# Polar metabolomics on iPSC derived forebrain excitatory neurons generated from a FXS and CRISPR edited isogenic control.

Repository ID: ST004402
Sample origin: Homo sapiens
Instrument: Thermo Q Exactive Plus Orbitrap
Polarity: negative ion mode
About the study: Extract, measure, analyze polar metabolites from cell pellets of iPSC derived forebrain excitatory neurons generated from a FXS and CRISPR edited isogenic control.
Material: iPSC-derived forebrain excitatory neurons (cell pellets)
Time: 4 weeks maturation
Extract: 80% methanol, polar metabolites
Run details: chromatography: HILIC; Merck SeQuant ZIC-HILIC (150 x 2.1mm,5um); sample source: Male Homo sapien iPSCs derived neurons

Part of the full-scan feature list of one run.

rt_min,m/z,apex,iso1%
3.92,169.069,5.4e4,-
3.92,144.066,5.2e4,-
3.95,211.097,6.4e4,-
3.95,139.061,5.6e4,-
3.95,137.940,5.6e4,-
3.95,141.091,4.4e4,-
3.97,211.073,2.5e5,-
3.97,117.020,2.4e5,-
3.97,182.046,1.8e5,-
3.97,203.057,1.6e5,-
3.97,187.073,1.4e5,-
3.97,131.043,1.1e5,-
3.97,160.070,1.1e5,-
3.97,106.036,1.0e5,-
3.97,187.098,9.4e4,-
3.97,197.057,9.0e4,-
3.97,178.073,8.9e4,-
3.97,217.084,8.0e4,-
3.97,238.085,7.9e4,-
3.97,192.077,7.8e4,-
3.97,141.066,7.8e4,-
3.97,122.054,7.5e4,-
3.97,106.048,6.7e4,-
3.97,276.100,6.4e4,-
3.97,164.057,6.3e4,-
3.97,179.093,6.2e4,-
3.97,92.013,6.1e4,-
3.97,149.071,6.1e4,-
3.97,170.072,5.8e4,-
3.97,265.085,5.7e4,-
3.97,250.085,5.6e4,-
3.97,214.092,5.4e4,-
3.97,280.132,5.2e4,-
3.97,224.057,4.9e4,-
3.97,279.100,4.8e4,-
3.97,99.055,4.3e4,-
3.97,107.060,4.3e4,-
3.97,197.046,4.3e4,-
3.97,246.063,3.7e4,-
3.97,283.131,3.6e4,-
3.97,233.079,3.4e4,-
3.97,256.104,3.4e4,-
3.97,229.120,3.4e4,-
3.97,229.092,3.4e4,-
3.97,292.096,3.4e4,-
3.97,228.100,3.3e4,-
3.97,310.142,3.3e4,-
3.99,106.980,7.5e4,-
3.99,220.146,3.4e4,-
4.02,155.070,6.5e4,-
4.02,194.905,4.7e4,-
4.02,794.556,3.6e4,-
4.04,136.990,1.1e5,-
4.04,820.572,3.9e4,-
4.04,155.107,3.8e4,-
4.04,110.071,3.4e4,-
4.07,154.086,6.3e4,-
4.07,176.065,5.6e4,-
4.07,86.939,4.6e4,-
4.07,163.070,4.0e4,-
4.07,163.025,3.9e4,-
4.07,124.059,3.8e4,-
4.09,117.020,1.8e5,-
4.09,126.030,6.9e4,-
4.09,175.025,5.6e4,-
4.09,120.032,5.3e4,-
4.09,109.051,4.7e4,-
4.09,168.077,4.6e4,-
4.09,192.041,4.3e4,-
4.09,182.056,4.0e4,-
4.09,211.082,4.0e4,-
4.09,190.081,3.9e4,-
4.09,147.075,3.8e4,-
4.09,291.112,3.8e4,-
4.09,198.041,3.6e4,-
4.09,204.052,3.6e4,-
4.09,154.025,3.5e4,-
4.09,232.120,3.3e4,-
4.11,166.017,5.0e4,-
4.11,93.027,4.7e4,-
4.16,117.020,1.3e5,-
4.16,122.975,6.8e4,-
4.16,214.109,5.2e4,-
4.19,115.039,1.7e5,-
4.19,115.003,9.1e4,-
4.19,136.998,5.7e4,-
4.19,140.071,4.7e4,-
4.19,185.154,3.7e4,-
4.19,468.129,3.6e4,-
4.19,167.045,3.4e4,-
4.21,312.011,5.3e4,-
4.21,151.039,4.1e4,-
4.21,130.050,3.7e4,-
4.24,116.071,2.5e5,-
4.24,154.946,3.9e4,-
4.24,158.126,3.2e4,-
4.26,117.020,2.5e5,-
4.26,162.959,1.3e5,-
4.26,119.048,6.2e4,-
4.26,109.003,5.9e4,-
4.26,124.014,5.7e4,-
4.26,141.020,5.6e4,-
4.26,123.038,4.7e4,-
4.26,137.939,4.6e4,-
4.26,192.077,4.6e4,-
4.26,80.010,4.5e4,-
4.26,170.081,3.3e4,-
4.28,164.001,1.2e5,-
4.28,103.039,8.4e4,-
4.28,221.104,5.1e4,-
4.31,194.905,5.8e4,-
4.31,156.066,3.4e4,-
4.33,122.966,5.7e4,-
4.36,220.101,2.5e5,-
4.36,217.073,1.1e5,-
4.36,195.067,9.3e4,-
4.36,123.030,8.4e4,-
4.36,189.089,7.6e4,-
4.36,163.070,4.7e4,-
4.36,129.045,4.1e4,-
4.36,189.033,3.7e4,-
4.36,125.054,3.4e4,-
4.36,225.097,3.2e4,-
4.38,117.020,2.6e5,-
4.38,188.057,2.4e5,-
4.38,158.054,1.2e5,-
4.38,100.998,1.1e5,-
4.38,212.057,1.0e5,-
4.38,149.035,1.0e5,-
4.38,97.003,9.8e4,-
4.38,93.044,9.5e4,-
4.38,190.062,9.1e4,-
4.38,174.041,8.6e4,-
4.38,215.068,8.3e4,-
4.38,187.081,8.2e4,-
4.38,197.058,7.8e4,-
4.38,199.098,7.2e4,-
4.38,208.062,7.0e4,-
4.38,174.030,7.0e4,-
4.38,131.060,6.7e4,-
4.38,155.045,6.2e4,-
4.38,180.041,6.1e4,-
4.38,151.070,5.8e4,-
4.38,294.111,5.5e4,-
4.38,188.082,5.5e4,-
4.38,119.048,5.0e4,-
4.38,163.050,4.9e4,-
4.38,124.059,4.9e4,-
4.38,228.053,4.6e4,-
4.38,174.086,4.6e4,-
4.38,175.025,4.5e4,-
4.38,176.093,4.4e4,-
4.38,175.098,4.2e4,-
4.38,215.076,4.0e4,-
4.38,179.093,3.9e4,-
4.38,198.042,3.9e4,-
4.38,192.052,3.8e4,-
4.38,110.071,3.8e4,-
4.38,224.069,3.6e4,-
4.38,312.122,3.4e4,-
4.38,246.063,3.3e4,-
4.38,295.131,3.2e4,-
4.38,306.111,3.2e4,-
4.40,109.003,6.1e4,-
4.40,325.108,5.2e4,-
4.40,168.077,5.1e4,-
4.40,112.003,4.3e4,-
4.43,130.050,3.6e4,-
4.43,166.025,3.4e4,-
4.45,132.011,7.5e4,-
4.45,155.001,6.7e4,-
4.45,72.008,5.5e4,-
4.45,83.032,4.4e4,-
4.45,234.063,3.8e4,-
4.45,141.091,3.5e4,-
4.45,109.051,3.4e4,-
4.45,232.120,3.4e4,-
4.48,185.154,3.4e4,-
4.50,163.112,6.8e4,-
4.50,112.970,6.6e4,-
4.50,113.023,5.5e4,-
4.50,94.037,5.0e4,-
4.52,115.058,8.9e4,-
4.52,260.052,3.9e4,-
4.55,117.020,2.5e5,-
4.55,227.105,1.7e5,-
4.55,185.046,1.5e5,-
4.55,137.046,1.2e5,-
4.55,149.054,1.2e5,-
4.55,220.059,1.1e5,-
4.55,189.041,1.0e5,-
4.55,217.084,9.7e4,-
4.55,96.044,9.1e4,-
4.55,122.024,8.7e4,-
4.55,171.102,8.6e4,-
4.55,214.109,8.5e4,-
4.55,189.089,8.4e4,-
4.55,152.082,8.2e4,-
4.55,151.070,7.3e4,-
4.55,216.052,7.1e4,-
